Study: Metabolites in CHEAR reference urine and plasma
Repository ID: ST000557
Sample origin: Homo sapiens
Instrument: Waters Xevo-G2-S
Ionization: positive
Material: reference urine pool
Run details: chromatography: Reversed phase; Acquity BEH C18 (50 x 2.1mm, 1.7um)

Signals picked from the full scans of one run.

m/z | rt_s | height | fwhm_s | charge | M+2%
330.222 | 291 | 9.6e2 | 7 | - | -
322.881 | 291 | 7.9e2 | 7 | - | -
331.224 | 291 | 6.6e2 | 9 | - | -
303.876 | 292 | 7.5e2 | 7 | - | -
177.972 | 292 | 6.9e2 | 22 | - | -
284.918 | 292 | 6.4e2 | 13 | - | -
312.219 | 293 | 2.0e3 | 6 | - | -
130.966 | 293 | 1.1e3 | 34 | - | -
306.888 | 293 | 8.2e2 | 12 | - | -
159.962 | 293 | 5.9e2 | 18 | - | -
286.898 | 294 | 5.9e2 | 5 | - | -
310.198 | 295 | 7.6e3 | 6 | 1 | 18
556.278 | 295 | 2.6e3 | 16 | 1 | -
252.076 | 295 | 9.4e2 | 4 | - | -
287.889 | 295 | 5.4e2 | 25 | - | -
311.197 | 296 | 6.4e2 | 7 | - | -
287.885 | 296 | 6.3e2 | 27 | - | -
311.212 | 296 | 5.2e2 | 14 | - | -
171.149 | 297 | 8.2e2 | 27 | - | -
118.087 | 297 | 7.4e2 | 36 | - | -
112.023 | 297 | 6.4e2 | 11 | - | -
158.001 | 300 | 6.6e2 | 32 | - | -
286.887 | 301 | 7.6e2 | 11 | - | -
325.169 | 303 | 3.1e3 | 3 | - | -
310.199 | 304 | 8.3e3 | 5 | 1 | -
135.996 | 304 | 5.6e2 | 7 | - | -
389.250 | 306 | 8.2e3 | 5 | - | -
384.293 | 306 | 1.2e3 | 5 | - | -
412.329 | 306 | 1.1e3 | 3 | - | -
140.991 | 306 | 6.3e2 | 9 | - | -
300.213 | 306 | 6.1e2 | 4 | - | -
114.066 | 306 | 5.9e2 | 40 | - | -
112.013 | 306 | 5.3e2 | 5 | - | -
141.957 | 307 | 1.5e3 | 42 | - | -
303.891 | 307 | 1.2e3 | 10 | 1 | -
367.270 | 307 | 9.0e2 | 7 | - | -
290.024 | 307 | 7.7e2 | 9 | - | -
322.882 | 307 | 6.1e2 | 16 | - | -
138.989 | 308 | 9.6e2 | 33 | - | -
556.261 | 308 | 6.4e2 | 9 | - | -
149.954 | 308 | 5.5e2 | 22 | - | -
278.189 | 309 | 5.7e4 | 6 | - | -
274.056 | 309 | 9.9e2 | 9 | - | -
131.536 | 309 | 8.2e2 | 10 | - | -
556.283 | 309 | 7.9e2 | 5 | - | -
186.981 | 310 | 7.8e2 | 12 | - | -
229.140 | 311 | 7.0e2 | 8 | - | -
279.087 | 312 | 9.3e2 | 9 | - | -
130.962 | 313 | 7.7e2 | 13 | - | -
174.954 | 313 | 7.2e2 | 27 | - | -
303.874 | 313 | 7.1e2 | 10 | - | -
219.987 | 314 | 7.2e2 | 9 | - | -
130.153 | 314 | 5.2e2 | 14 | - | -
556.254 | 315 | 5.6e2 | 9 | - | -
274.050 | 316 | 1.1e3 | 8 | - | -
284.917 | 316 | 7.4e2 | 7 | - | -
186.020 | 316 | 6.1e2 | 10 | - | -
158.009 | 316 | 5.2e2 | 14 | - | -
201.990 | 316 | 5.1e2 | 5 | - | -
252.068 | 318 | 2.5e3 | 56 | 1 | -
312.216 | 318 | 9.6e2 | 5 | - | -
229.135 | 319 | 5.1e2 | 12 | - | -
159.964 | 320 | 6.2e2 | 19 | - | -
414.286 | 320 | 5.8e2 | 8 | - | -
314.231 | 321 | 2.0e3 | 7 | - | -
322.889 | 321 | 1.1e3 | 25 | - | -
141.977 | 321 | 8.9e2 | 8 | - | -
132.530 | 321 | 6.1e2 | 10 | - | -
144.987 | 321 | 5.4e2 | 11 | - | -
138.987 | 322 | 1.2e3 | 11 | - | -
286.878 | 323 | 1.2e3 | 23 | - | -
130.967 | 323 | 1.1e3 | 36 | - | -
290.022 | 323 | 8.2e2 | 13 | - | -
442.338 | 324 | 4.2e3 | 4 | 1 | -
177.965 | 324 | 8.1e2 | 13 | - | -
310.216 | 325 | 1.2e4 | 3 | - | -
447.291 | 325 | 1.1e4 | 3 | 1 | -
236.937 | 325 | 1.4e3 | 32 | - | -
284.921 | 325 | 8.0e2 | 5 | - | -
258.892 | 325 | 7.4e2 | 9 | - | -
201.988 | 325 | 5.2e2 | 7 | - | -
290.027 | 327 | 5.8e2 | 5 | - | -
186.018 | 327 | 5.6e2 | 19 | - | -
358.259 | 328 | 3.5e3 | 5 | - | -
156.965 | 328 | 8.0e2 | 27 | - | -
288.916 | 328 | 7.3e2 | 5 | - | -
144.991 | 328 | 6.3e2 | 14 | - | -
149.951 | 328 | 5.7e2 | 6 | - | -
556.278 | 330 | 1.2e3 | 30 | 1 | -
303.881 | 330 | 1.2e3 | 34 | - | -
158.003 | 330 | 1.1e3 | 10 | - | -
159.959 | 330 | 7.1e2 | 9 | - | -
184.996 | 330 | 6.5e2 | 10 | - | -
287.884 | 330 | 5.6e2 | 14 | - | -
236.946 | 331 | 1.0e3 | 13 | - | -
140.992 | 331 | 8.6e2 | 12 | - | -
266.939 | 331 | 8.1e2 | 11 | - | -
130.964 | 331 | 7.9e2 | 9 | - | -
171.149 | 331 | 7.2e2 | 8 | - | -
194.118 | 331 | 6.9e2 | 12 | - | -
